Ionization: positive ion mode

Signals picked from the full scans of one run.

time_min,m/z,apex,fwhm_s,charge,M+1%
3.15,145.933,1.4e1,4,-,-
3.15,182.963,8.9e0,3,-,-
3.15,171.992,8.1e0,4,-,-
3.15,159.962,8.1e0,3,-,-
3.16,141.960,3.9e1,22,-,-
3.17,110.015,8.1e0,5,-,-
3.17,208.941,5.1e0,3,-,-
3.18,111.018,2.7e1,12,-,-
3.19,111.983,1.6e1,5,-,-
3.19,130.007,1.2e1,4,-,-
3.19,129.959,4.1e0,4,-,-
3.20,146.063,2.1e1,3,-,-
3.20,102.093,6.1e0,6,-,-
3.20,112.017,9.1e0,15,-,-
3.21,112.952,9.1e0,3,-,-
3.22,109.022,4.1e0,3,-,-
3.22,222.011,4.1e0,2,-,-
3.24,307.170,3.9e1,4,-,-
3.26,145.929,1.3e1,6,-,-
3.26,115.963,7.7e0,13,-,-
3.29,114.970,1.3e1,6,-,-
3.29,743.185,1.1e1,4,-,-
3.30,158.001,1.8e1,11,-,-
3.30,117.936,8.1e0,5,-,-
3.30,284.184,5.1e0,5,-,-
3.31,111.018,2.3e1,12,-,-
3.31,100.508,1.0e1,4,-,-
3.31,111.512,3.7e0,6,-,-
3.31,374.232,1.3e1,2,-,-
3.31,195.063,9.6e0,4,-,-
3.32,158.005,1.6e1,9,-,-
3.32,208.962,4.1e0,5,-,-
3.33,596.180,1.0e1,3,-,-
3.33,169.052,8.1e0,4,-,-
3.33,102.094,4.1e0,4,-,-
3.34,283.177,2.0e1,4,-,-
3.34,182.973,1.2e1,8,-,-
3.35,140.995,5.1e0,6,-,-
3.36,595.164,3.2e1,6,-,-
3.36,558.317,4.1e0,4,-,-
3.36,488.278,3.0e0,4,-,-
3.38,112.960,1.1e1,4,-,-
3.39,101.507,3.0e0,7,-,-
3.40,236.943,1.0e1,6,-,-
3.41,114.972,1.1e1,4,-,-
3.41,155.000,6.3e0,5,-,-
3.42,141.965,3.4e1,4,-,-
3.42,112.018,1.2e1,7,-,-
3.42,156.969,1.1e1,6,-,-
3.42,112.956,1.0e1,4,-,-
3.42,339.103,6.1e0,3,-,-
3.43,182.963,6.1e0,4,-,-
3.44,145.933,1.4e1,5,-,-
3.44,142.976,1.0e1,5,-,-
3.44,154.980,5.1e0,4,-,-
3.44,100.009,4.1e0,5,-,-
3.45,143.961,9.1e0,6,-,-
3.46,117.933,7.1e0,8,-,-
3.46,177.057,4.1e0,3,-,-
3.47,110.018,9.1e0,6,-,-
3.48,111.021,2.6e1,10,-,-
3.48,158.004,2.2e1,5,-,-
3.48,114.086,5.1e0,4,-,-
3.48,613.158,1.1e1,5,-,-
3.49,186.961,3.7e1,6,-,-
3.49,116.071,5.1e0,4,-,-
3.50,473.280,7.1e0,4,-,-
3.50,375.223,5.4e0,4,-,-
3.51,140.962,3.2e0,4,-,-
3.51,541.144,3.0e0,3,-,-
3.52,375.233,5.1e0,3,-,-
3.52,131.965,4.3e0,5,-,-
3.53,100.506,6.1e0,3,-,-
3.53,241.897,4.1e0,5,-,-
3.55,130.966,4.1e1,3,-,-
3.55,233.983,1.2e1,3,-,-
3.55,195.910,7.1e0,4,-,-
3.59,130.969,4.2e1,4,-,-
3.59,683.095,1.6e1,3,-,-
3.59,586.571,9.6e0,2,-,-
3.60,924.630,1.9e1,2,-,-
3.60,154.991,8.3e0,2,-,-
3.60,685.093,4.1e0,3,-,-
3.61,158.003,2.0e1,5,-,-
3.61,595.178,1.1e1,5,-,-
3.62,171.990,8.0e0,6,-,-
3.62,143.959,7.6e0,5,-,-
3.63,437.179,2.1e1,3,-,-
3.64,128.957,3.9e1,6,-,-
3.64,186.957,3.2e1,10,-,-
3.64,365.150,4.1e0,2,-,-
3.64,141.958,3.4e1,9,-,-
3.65,727.198,2.4e1,4,-,-
3.65,112.017,1.4e1,4,-,-
3.67,141.961,3.1e1,4,-,-
3.67,111.521,6.4e0,5,-,-
3.68,452.178,2.8e1,3,-,-
3.68,407.171,4.1e0,5,-,-
3.69,169.983,1.1e1,4,-,-
3.69,208.945,3.0e0,4,-,-
3.69,391.275,3.0e0,3,-,-
3.70,401.166,3.4e1,4,-,-
3.70,114.970,1.6e1,7,-,-
3.70,393.153,6.1e0,4,-,-
3.70,263.146,9.1e0,5,-,-
3.70,512.250,3.0e0,4,-,-
3.71,143.961,8.1e0,4,-,-
3.71,584.148,6.1e0,3,-,-
3.73,586.262,3.0e0,3,-,-
3.74,171.998,1.3e1,8,-,-
3.74,100.507,1.1e1,4,-,-
3.74,171.154,4.1e0,5,-,-
3.75,110.018,1.5e1,5,-,-
3.75,143.048,5.1e0,4,-,-
3.75,129.961,4.1e0,4,-,-
3.75,102.011,8.7e0,3,-,-
3.76,453.164,1.1e1,5,-,-
3.76,114.088,3.0e0,5,-,-
3.77,743.207,2.6e1,5,-,-
3.78,141.961,3.2e1,6,-,-
3.78,154.989,1.0e1,3,-,-
3.80,406.172,3.6e1,7,-,-
3.80,924.625,1.2e1,3,-,-
3.81,683.069,1.6e1,3,-,-
3.81,634.560,1.3e1,6,-,-
3.81,156.964,8.1e0,6,-,-
3.81,338.551,3.1e1,6,-,-
3.81,678.061,1.1e1,5,-,-
3.82,110.018,8.1e0,2,-,-
3.83,114.973,9.1e0,6,-,-
3.83,685.063,4.1e0,6,-,-
3.85,169.983,1.1e1,2,-,-
3.86,1216.214,3.2e1,3,-,-
3.86,597.139,3.0e1,4,-,-
3.86,338.541,3.0e1,6,-,-
3.86,676.090,7.1e0,4,-,-
3.86,609.112,2.6e1,6,-,-
3.87,1199.220,4.2e1,3,-,-
3.87,599.607,3.0e1,2,-,-
3.88,618.068,4.1e1,4,-,-
3.88,1131.316,2.1e1,2,-,-
3.88,111.984,9.1e0,5,-,-
3.88,619.532,7.1e0,3,-,-
3.88,293.113,3.0e0,3,-,-
3.90,158.000,1.8e1,3,-,-
3.92,503.028,1.0e1,3,-,-
3.92,649.114,1.8e1,4,-,-
3.92,630.132,1.5e1,2,-,-
3.92,676.281,4.1e0,3,-,-
3.93,333.043,2.9e1,3,-,-
3.93,634.133,2.0e1,4,-,-
3.94,115.968,1.1e1,7,-,-
3.95,349.148,4.3e0,4,-,-
3.96,787.214,3.6e1,3,-,-
3.96,143.955,1.0e1,5,-,-
3.97,141.959,3.0e1,10,-,-
3.97,141.964,3.3e1,8,-,-
3.97,573.223,6.1e0,6,-,-
3.98,111.520,4.1e0,8,-,-
3.99,582.155,3.6e1,3,-,-
3.99,422.158,2.5e1,4,-,-
4.00,597.172,3.0e1,4,-,-
4.00,355.063,8.0e0,3,-,-
4.01,102.011,5.1e0,5,-,-
4.01,592.282,3.0e0,3,-,-
4.02,186.961,3.6e1,5,-,-
4.02,117.962,6.1e0,5,-,-
4.02,154.987,1.1e1,4,-,-
4.03,184.993,1.1e1,3,-,-
4.03,110.023,1.0e1,8,-,-
4.03,640.291,9.1e0,3,-,-
4.03,127.078,9.1e0,3,-,-
4.04,581.159,3.6e1,5,-,-
4.04,111.985,1.0e1,3,-,-
4.04,139.990,8.1e0,4,-,-
4.04,159.972,7.1e0,6,-,-
4.06,330.555,3.1e1,3,-,-
4.06,141.960,3.1e1,4,-,-
4.06,566.542,1.3e1,5,-,-
4.06,114.073,4.1e0,4,-,-
4.08,956.127,3.2e1,2,-,-
4.08,613.140,1.2e1,3,-,-
4.09,126.964,4.1e0,4,-,-
4.12,548.040,3.7e1,3,-,-
4.13,1066.153,1.5e1,3,-,-
4.13,143.955,5.1e0,4,-,-
4.13,112.964,8.4e0,3,-,-
4.14,805.178,4.1e1,3,-,-
4.14,156.974,7.1e0,3,-,-
4.15,186.959,2.9e1,5,-,-
4.15,589.101,1.6e1,3,-,-
4.16,593.128,3.7e1,2,-,-
4.16,592.612,3.0e1,3,-,-
4.16,610.254,2.2e1,4,-,-
4.16,1746.345,1.5e1,3,-,-
4.16,532.090,1.2e1,3,-,-
4.17,311.039,8.1e0,2,-,-
4.19,783.134,3.0e0,4,-,-
4.19,159.105,2.9e1,3,-,-
4.20,171.999,7.1e0,4,-,-
